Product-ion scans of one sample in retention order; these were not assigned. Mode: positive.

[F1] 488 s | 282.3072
263.235 30%
261.238 22%
245.223 24%
244.231 23%
243.229 100%
225.220 31%
223.202 10%
221.223 13%
189.083 9%
187.170 17%
184.895 10%
170.123 10%
169.123 10%
163.149 10%
149.135 9%
147.084 9%
141.161 10%
134.154 9%
111.082 13%
107.084 10%
104.074 11%
95.085 9%

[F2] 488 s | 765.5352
763.431 100%
747.443 49%
720.424 64%
719.415 41%
637.342 48%
579.307 44%
512.253 41%
497.376 41%
487.235 44%
471.259 62%
455.203 44%
415.249 41%
415.206 69%
415.179 83%
414.232 44%
402.348 42%
391.169 65%
376.315 49%
333.138 41%
306.148 41%
291.125 44%
230.038 50%

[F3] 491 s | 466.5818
464.313 100%
462.450 59%
449.321 59%
423.265 61%
407.234 63%
392.927 61%
388.804 60%
382.056 71%
381.329 83%
376.177 72%
367.347 61%
355.178 65%
353.268 77%
331.242 65%
311.763 60%
302.226 73%
226.949 65%
171.116 72%
169.099 57%
166.121 57%
142.997 56%
135.080 75%

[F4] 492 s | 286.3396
284.298 76%
267.118 29%
266.163 30%
261.242 45%
259.869 24%
256.156 50%
256.103 22%
245.158 22%
244.239 21%
243.231 100%
225.219 38%
219.135 23%
216.085 26%
200.868 21%
199.059 21%
179.019 28%
178.107 22%
173.096 24%
159.114 21%
149.133 22%
144.099 26%
141.154 22%

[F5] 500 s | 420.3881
403.334 23%
402.331 63%
388.336 19%
374.850 20%
361.660 18%
325.094 18%
293.740 22%
290.206 38%
278.210 25%
265.197 27%
264.192 35%
250.209 20%
249.923 17%
249.204 100%
249.021 17%
248.197 28%
229.166 23%
220.169 25%
208.122 19%
206.147 29%
178.120 19%
109.049 18%

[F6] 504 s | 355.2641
338.306 72%
337.322 75%
331.308 80%
329.205 54%
327.975 53%
327.222 58%
325.382 91%
325.210 100%
321.109 57%
317.879 63%
315.895 56%
313.205 52%
309.311 52%
267.255 63%
216.035 56%
212.202 67%
183.822 56%
172.170 60%
153.126 67%
147.084 58%
129.049 60%
109.101 61%

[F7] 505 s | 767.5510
765.458 100%
763.476 30%
681.389 34%
680.382 34%
679.386 81%
662.376 31%
655.373 25%
599.333 29%
598.337 34%
568.335 25%
567.314 41%
551.263 25%
541.306 27%
527.271 34%
487.261 29%
455.186 39%
396.125 27%
376.316 28%
373.165 29%
365.263 39%
359.146 29%
266.110 30%

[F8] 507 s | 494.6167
492.673 49%
486.723 53%
474.910 53%
423.503 43%
402.137 53%
392.300 47%
365.279 51%
362.932 44%
339.192 63%
319.225 47%
307.134 56%
289.918 47%
288.924 86%
281.148 53%
279.096 44%
270.311 47%
258.117 55%
226.954 100%
202.156 43%
181.013 46%
177.159 46%
84.016 51%

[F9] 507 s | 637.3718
635.422 34%
621.259 28%
581.235 85%
569.356 32%
526.172 54%
525.186 79%
481.853 28%
469.111 66%
394.082 33%
393.083 75%
355.221 51%
354.219 28%
337.024 100%
313.195 29%
226.926 29%
222.153 28%
220.930 36%
215.076 28%
175.052 30%
165.127 31%
156.984 37%
124.989 30%

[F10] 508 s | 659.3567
657.382 100%
655.842 54%
627.440 47%
473.324 48%
448.160 46%
447.279 46%
420.355 89%
412.165 46%
411.199 47%
397.263 61%
342.120 62%
310.709 46%
283.171 53%
253.143 47%
229.085 49%
226.952 87%
175.133 65%
175.073 55%
153.054 51%
152.061 62%
137.081 53%
95.081 46%

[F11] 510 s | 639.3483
637.367 25%
637.305 100%
582.234 27%
581.244 43%
566.103 23%
562.255 48%
561.237 53%
557.451 21%
538.251 23%
498.904 20%
477.229 21%
399.074 23%
393.081 47%
344.155 21%
341.164 21%
319.051 23%
305.135 24%
295.104 30%
267.167 21%
247.093 23%
214.091 22%
187.047 22%

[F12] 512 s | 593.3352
591.389 35%
591.254 98%
590.395 36%
575.150 34%
574.792 39%
564.222 32%
547.231 35%
535.256 33%
534.256 53%
533.250 100%
532.235 45%
516.252 33%
505.238 60%
493.292 42%
449.228 31%
432.249 33%
325.184 43%
295.191 31%
213.090 31%
187.083 34%
178.159 31%
158.958 32%

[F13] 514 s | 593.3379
591.351 33%
591.259 32%
569.171 20%
562.359 22%
535.253 24%
534.252 24%
533.250 100%
531.216 26%
506.220 36%
505.223 24%
493.363 21%
492.230 21%
461.175 36%
460.223 45%
447.218 24%
431.175 25%
390.166 19%
316.061 21%
315.188 20%
307.124 22%
170.105 21%
164.154 20%

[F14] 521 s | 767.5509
765.456 92%
749.455 31%
731.440 33%
679.379 48%
567.328 32%
543.297 31%
527.294 100%
511.227 36%
495.234 36%
487.272 33%
471.201 57%
415.168 42%
413.227 36%
391.167 32%
361.162 32%
357.195 32%
334.137 34%
333.133 32%
295.106 32%
281.091 47%
239.088 34%
153.052 31%

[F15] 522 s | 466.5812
457.009 64%
442.176 52%
440.328 51%
423.318 100%
422.306 63%
407.122 63%
405.300 88%
384.198 62%
350.733 58%
347.230 51%
336.223 50%
303.237 52%
292.126 58%
286.948 48%
264.979 52%
257.251 50%
242.281 48%
231.048 58%
219.191 54%
183.006 67%
167.079 62%
129.069 50%

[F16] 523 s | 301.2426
299.158 6%
285.228 7%
276.259 28%
259.251 14%
258.251 100%
258.098 7%
257.247 55%
240.237 26%
239.282 8%
239.234 13%
228.081 7%
222.228 7%
219.182 7%
149.128 7%
147.115 7%
137.128 7%
117.090 7%
111.118 6%
109.095 7%
106.868 6%
99.115 7%
95.072 7%

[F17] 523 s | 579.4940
577.391 6%
521.171 5%
445.245 6%
441.315 5%
363.285 5%
341.179 5%
331.184 5%
325.209 30%
319.221 5%
311.675 6%
303.216 6%
302.216 27%
301.210 100%
299.122 5%
274.154 5%
270.250 4%
266.150 4%
241.195 6%
183.027 5%
165.048 6%
151.081 5%
84.876 5%

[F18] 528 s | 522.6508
520.588 48%
520.266 49%
519.361 100%
500.853 66%
475.426 61%
453.302 48%
412.839 53%
398.322 48%
380.742 51%
338.148 56%
321.177 55%
313.202 49%
305.174 51%
301.209 67%
299.109 53%
282.076 62%
270.314 53%
263.200 69%
263.164 53%
257.241 47%
205.050 48%
197.044 48%

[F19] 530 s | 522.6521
519.377 44%
519.332 100%
519.278 45%
498.505 45%
477.269 45%
440.253 42%
436.029 54%
419.193 45%
415.311 49%
406.267 45%
395.235 53%
384.320 47%
347.019 47%
325.246 55%
270.319 47%
259.164 43%
230.975 52%
189.122 55%
184.214 54%
137.137 44%
131.085 59%
122.056 52%

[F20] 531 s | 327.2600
325.328 72%
325.209 100%
325.141 72%
306.683 70%
303.240 76%
297.075 61%
295.190 85%
294.730 61%
286.305 70%
286.139 78%
285.237 61%
279.226 73%
257.242 64%
251.133 66%
247.236 64%
227.078 78%
187.227 65%
163.146 69%
135.115 62%
125.092 61%
104.118 66%
95.048 70%

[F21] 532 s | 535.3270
533.250 100%
518.225 41%
516.722 39%
507.277 65%
506.227 44%
492.541 43%
460.214 41%
447.208 72%
445.022 38%
436.256 51%
435.252 87%
434.257 47%
394.218 48%
357.669 41%
328.245 38%
275.262 45%
266.253 50%
265.249 52%
215.202 47%
138.048 43%
135.115 46%
134.932 55%

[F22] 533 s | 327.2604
325.310 56%
325.259 100%
325.214 68%
325.162 51%
323.245 57%
321.197 62%
287.045 58%
286.160 67%
285.299 52%
284.292 83%
277.177 82%
266.259 51%
265.253 62%
265.149 81%
248.244 76%
237.116 61%
235.131 57%
182.161 57%
168.151 50%
136.125 71%
125.098 55%
103.909 56%

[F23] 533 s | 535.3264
533.353 53%
533.250 100%
518.261 33%
508.267 46%
507.268 65%
502.721 33%
491.543 41%
462.244 37%
437.726 33%
435.255 43%
431.237 33%
427.287 35%
405.202 31%
381.103 31%
337.168 39%
283.259 58%
265.247 78%
265.170 38%
216.928 33%
177.162 58%
176.892 33%
109.139 32%

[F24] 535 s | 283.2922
266.250 26%
265.250 95%
247.241 100%
209.187 30%
205.188 24%
199.170 26%
196.015 18%
191.174 19%
181.157 29%
177.161 54%
167.140 37%
163.145 20%
149.133 42%
139.110 36%
136.121 33%
135.115 69%
125.093 19%
123.116 17%
121.100 22%
111.116 19%
111.078 29%
95.084 27%

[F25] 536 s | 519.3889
517.379 84%
516.354 70%
482.150 80%
481.347 77%
475.296 70%
421.225 68%
414.135 98%
371.774 75%
356.297 73%
331.221 89%
282.137 73%
267.128 66%
260.257 68%
254.284 66%
232.123 66%
230.186 66%
226.955 84%
205.923 91%
201.131 89%
171.085 100%
150.061 82%
129.074 68%

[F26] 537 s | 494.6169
492.586 55%
491.716 73%
475.317 49%
457.320 52%
379.307 64%
377.182 55%
376.212 60%
356.290 60%
344.082 64%
307.051 49%
293.113 56%
288.929 100%
271.328 67%
237.153 51%
226.951 57%
216.000 71%
215.050 65%
212.017 54%
195.102 58%
171.023 51%
167.149 67%
125.072 49%

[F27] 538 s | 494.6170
492.546 71%
491.295 90%
455.301 56%
444.238 62%
441.311 73%
421.233 62%
381.294 64%
379.799 69%
371.069 66%
362.925 56%
357.151 57%
327.216 75%
319.283 87%
288.920 100%
283.151 75%
254.278 55%
221.229 64%
221.057 77%
197.017 58%
195.033 55%
141.055 65%
109.062 56%

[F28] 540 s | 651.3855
647.418 10%
602.281 12%
601.271 26%
592.304 14%
591.292 27%
590.353 12%
590.282 68%
589.278 100%
575.306 10%
574.301 8%
573.280 8%
572.239 8%
562.284 31%
561.286 90%
535.262 8%
527.244 8%
520.244 8%
517.254 8%
500.212 9%
490.230 8%
461.221 10%
359.116 8%

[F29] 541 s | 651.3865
634.309 5%
633.302 10%
607.500 5%
603.285 7%
602.287 11%
601.278 14%
593.299 5%
592.296 10%
591.292 37%
590.280 43%
589.280 100%
574.294 6%
563.292 14%
562.288 33%
561.284 75%
534.257 5%
515.236 6%
488.252 5%
473.230 5%
473.194 4%
461.229 8%
460.220 5%

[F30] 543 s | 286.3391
284.295 100%
282.170 6%
281.198 5%
225.240 6%
223.202 6%
198.175 7%
198.091 5%
177.899 8%
151.006 6%
148.049 8%
89.929 5%

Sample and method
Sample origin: Cyanobacteria
Mass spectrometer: maXis
Study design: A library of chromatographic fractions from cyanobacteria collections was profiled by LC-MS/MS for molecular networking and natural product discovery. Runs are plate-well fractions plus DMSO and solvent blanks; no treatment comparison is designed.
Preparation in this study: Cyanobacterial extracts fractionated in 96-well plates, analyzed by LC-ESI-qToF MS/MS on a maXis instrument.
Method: LC-ESI-qToF MS/MS, maXis
Data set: Cyanobacteria
